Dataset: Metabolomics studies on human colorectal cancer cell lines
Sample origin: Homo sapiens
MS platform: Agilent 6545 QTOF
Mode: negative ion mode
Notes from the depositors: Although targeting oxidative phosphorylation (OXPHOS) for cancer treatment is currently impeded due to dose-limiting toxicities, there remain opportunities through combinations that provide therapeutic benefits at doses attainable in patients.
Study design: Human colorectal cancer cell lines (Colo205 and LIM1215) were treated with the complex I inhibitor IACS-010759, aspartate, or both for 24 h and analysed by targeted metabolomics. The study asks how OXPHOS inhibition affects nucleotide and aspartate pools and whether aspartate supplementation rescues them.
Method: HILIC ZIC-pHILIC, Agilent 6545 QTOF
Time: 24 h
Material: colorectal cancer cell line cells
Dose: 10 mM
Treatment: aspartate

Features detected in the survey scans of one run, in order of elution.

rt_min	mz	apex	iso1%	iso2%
28.77	483.881	3.6e3	-	-
28.77	132.938	3.5e3	-	-
28.77	293.196	3.5e3	-	-
28.77	178.927	3.4e3	-	-
28.77	248.079	3.3e3	-	-
28.77	362.894	3.1e3	-	-
28.77	239.159	2.4e3	-	-
28.78	137.954	6.4e3	-	-
28.78	288.948	3.1e3	-	-
28.79	242.961	8.9e3	22	-
28.79	1047.902	8.2e3	27	-
28.79	241.964	5.2e3	-	-
28.79	306.076	3.6e3	-	-
28.79	301.930	3.1e3	-	-
28.79	343.057	3.1e3	-	-
28.79	302.948	3.0e3	-	-
28.80	541.473	3.7e3	-	-
28.80	241.982	2.3e3	-	-
28.80	164.003	2.1e3	-	-
28.82	250.977	2.7e3	-	-
28.82	128.036	2.2e3	-	-
28.83	242.979	4.2e3	-	-
28.85	326.207	2.3e3	-	-
28.89	250.980	3.5e3	-	-
28.91	472.943	3.0e3	-	-
28.91	162.956	2.8e3	-	-
28.91	510.899	2.6e3	-	-
28.92	439.898	3.3e3	-	-
28.92	335.037	3.0e3	-	-
28.93	250.976	4.0e3	-	-
28.94	272.901	3.3e3	-	-
28.94	344.999	3.1e3	-	-
28.94	326.034	3.1e3	-	-
28.95	436.109	6.8e3	-	-
28.95	328.924	6.3e3	-	-
28.95	90.022	5.3e3	-	-
28.95	189.033	3.9e3	-	-
28.95	418.097	2.7e3	-	-
28.96	109.942	3.9e3	-	-
28.96	426.081	3.7e3	-	-
